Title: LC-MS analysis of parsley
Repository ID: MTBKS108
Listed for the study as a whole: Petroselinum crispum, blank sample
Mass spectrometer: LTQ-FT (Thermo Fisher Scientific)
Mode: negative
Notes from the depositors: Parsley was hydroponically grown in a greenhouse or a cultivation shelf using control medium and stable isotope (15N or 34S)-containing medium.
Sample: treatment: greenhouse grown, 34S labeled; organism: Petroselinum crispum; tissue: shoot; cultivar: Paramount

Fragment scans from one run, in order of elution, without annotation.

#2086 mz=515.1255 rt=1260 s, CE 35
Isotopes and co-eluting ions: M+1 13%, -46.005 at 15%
VERY STRONG (> 60 %): 353.658 453.225 484.940
STRONG (25–60 %): 173.089 341.196 411.160 417.135 427.887 468.863 496.849

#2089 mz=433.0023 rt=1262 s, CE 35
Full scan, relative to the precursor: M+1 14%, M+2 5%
VERY STRONG (> 60 %): 190.995
MEDIUM (5–25 %): 203.010 329.005 403.052 415.171

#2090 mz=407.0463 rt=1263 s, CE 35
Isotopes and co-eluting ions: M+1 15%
VERY STRONG (> 60 %): 203.107
STRONG (25–60 %): 303.028 389.021
MEDIUM (5–25 %): 192.080 233.112 274.961 285.161 388.265
WEAK (≤ 5 %): 362.937

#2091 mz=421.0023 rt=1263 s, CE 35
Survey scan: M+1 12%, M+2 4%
VERY STRONG (> 60 %): 190.945
MEDIUM (5–25 %): 317.042 403.121

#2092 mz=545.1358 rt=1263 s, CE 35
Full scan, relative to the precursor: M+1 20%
VERY STRONG (> 60 %): 203.098
STRONG (25–60 %): 350.912 500.602 527.119
MEDIUM (5–25 %): 341.383 445.320 447.007 457.800 505.408 527.857

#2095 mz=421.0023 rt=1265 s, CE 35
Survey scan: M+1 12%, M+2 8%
VERY STRONG (> 60 %): 190.999
MEDIUM (5–25 %): 403.128
WEAK (≤ 5 %): 317.077

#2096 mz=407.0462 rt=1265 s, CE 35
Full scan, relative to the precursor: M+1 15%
VERY STRONG (> 60 %): 203.035 303.108 389.097
STRONG (25–60 %): 233.056
MEDIUM (5–25 %): 188.910 193.086 199.102 274.972

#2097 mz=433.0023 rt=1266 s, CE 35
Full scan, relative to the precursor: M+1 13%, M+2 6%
VERY STRONG (> 60 %): 191.044
MEDIUM (5–25 %): 203.027 328.898 414.944

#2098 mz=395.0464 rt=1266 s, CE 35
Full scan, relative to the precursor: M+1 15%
VERY STRONG (> 60 %): 261.153 349.092
STRONG (25–60 %): 191.973 264.927 290.976 307.948 320.961 335.134

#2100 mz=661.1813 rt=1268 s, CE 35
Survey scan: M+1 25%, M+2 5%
VERY STRONG (> 60 %): 471.239 629.250
STRONG (25–60 %): 585.279 643.279
MEDIUM (5–25 %): 453.241 495.245 513.054 567.214 601.305 619.211

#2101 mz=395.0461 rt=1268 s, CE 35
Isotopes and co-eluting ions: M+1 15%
VERY STRONG (> 60 %): 191.035 209.009 287.980 365.688 380.207
STRONG (25–60 %): 173.176 233.153 306.793 323.175 334.753

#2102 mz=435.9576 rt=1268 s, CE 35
VERY STRONG (> 60 %): 257.984 332.000
STRONG (25–60 %): 301.975 345.821 391.960 418.017
MEDIUM (5–25 %): 190.986 199.881 301.252 417.384

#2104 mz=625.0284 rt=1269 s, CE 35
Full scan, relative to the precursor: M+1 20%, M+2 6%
VERY STRONG (> 60 %): 432.992
STRONG (25–60 %): 421.129
MEDIUM (5–25 %): 281.987

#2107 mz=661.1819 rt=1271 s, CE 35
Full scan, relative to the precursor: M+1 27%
VERY STRONG (> 60 %): 471.258 629.259
STRONG (25–60 %): 513.275 585.310 643.316
MEDIUM (5–25 %): 453.163 525.080 567.276 601.291 619.324

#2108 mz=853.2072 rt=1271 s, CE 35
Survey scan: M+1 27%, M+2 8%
VERY STRONG (> 60 %): 675.760
STRONG (25–60 %): 685.122

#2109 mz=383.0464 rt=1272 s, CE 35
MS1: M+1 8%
VERY STRONG (> 60 %): 341.242
STRONG (25–60 %): 323.081
MEDIUM (5–25 %): 161.018 242.173 338.729 365.209
WEAK (≤ 5 %): 191.192 209.060

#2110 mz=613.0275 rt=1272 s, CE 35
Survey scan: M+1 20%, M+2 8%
VERY STRONG (> 60 %): 421.020
MEDIUM (5–25 %): 402.950

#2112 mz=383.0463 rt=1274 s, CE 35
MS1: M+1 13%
VERY STRONG (> 60 %): 341.228
MEDIUM (5–25 %): 355.199 365.359
WEAK (≤ 5 %): 323.131

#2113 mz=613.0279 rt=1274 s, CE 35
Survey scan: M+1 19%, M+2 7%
VERY STRONG (> 60 %): 421.082

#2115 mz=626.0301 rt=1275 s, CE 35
VERY STRONG (> 60 %): 436.976
MEDIUM (5–25 %): 295.232 332.759 403.019 435.998 610.837
WEAK (≤ 5 %): 229.106 525.221

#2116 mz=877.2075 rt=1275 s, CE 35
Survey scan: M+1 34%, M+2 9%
VERY STRONG (> 60 %): 685.265
STRONG (25–60 %): 832.158

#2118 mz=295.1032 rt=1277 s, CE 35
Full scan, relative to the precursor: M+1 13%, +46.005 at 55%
VERY STRONG (> 60 %): 133.051
MEDIUM (5–25 %): 88.992 100.999 113.063 114.961 118.977 175.054 248.968

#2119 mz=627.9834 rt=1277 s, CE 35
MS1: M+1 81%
VERY STRONG (> 60 %): 437.068
STRONG (25–60 %): 526.953
MEDIUM (5–25 %): 403.062 471.567 495.201 530.425 540.999 567.505 582.688 611.306

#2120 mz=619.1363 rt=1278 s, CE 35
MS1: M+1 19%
VERY STRONG (> 60 %): 429.168 543.361 587.225
STRONG (25–60 %): 471.265
MEDIUM (5–25 %): 411.467 426.274 427.108 575.125 601.294
WEAK (≤ 5 %): 457.083

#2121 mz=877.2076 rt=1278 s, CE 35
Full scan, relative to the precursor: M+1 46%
VERY STRONG (> 60 %): 673.308
STRONG (25–60 %): 685.112
MEDIUM (5–25 %): 419.001 752.105 858.079

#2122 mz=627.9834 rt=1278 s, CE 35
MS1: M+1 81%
VERY STRONG (> 60 %): 435.985
STRONG (25–60 %): 418.016 434.127 596.330
MEDIUM (5–25 %): 523.993

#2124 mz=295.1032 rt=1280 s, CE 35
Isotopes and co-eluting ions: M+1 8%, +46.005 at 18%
VERY STRONG (> 60 %): 133.047
MEDIUM (5–25 %): 101.032 113.089 115.034 119.019
WEAK (≤ 5 %): 175.092

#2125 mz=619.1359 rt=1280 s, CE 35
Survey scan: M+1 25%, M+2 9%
VERY STRONG (> 60 %): 429.194 543.155 587.254
STRONG (25–60 %): 471.178 601.049
MEDIUM (5–25 %): 411.319 427.028 463.266 524.910 569.345

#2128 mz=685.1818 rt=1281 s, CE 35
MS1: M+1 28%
VERY STRONG (> 60 %): 668.178
MEDIUM (5–25 %): 320.986 345.398 493.878 521.237 522.330 582.250 625.313 626.049 667.259

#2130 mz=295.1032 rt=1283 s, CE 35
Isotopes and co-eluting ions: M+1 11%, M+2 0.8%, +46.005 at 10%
VERY STRONG (> 60 %): 133.025 134.056
MEDIUM (5–25 %): 89.070 101.107 101.914 112.870 114.974 115.987 118.950 188.112
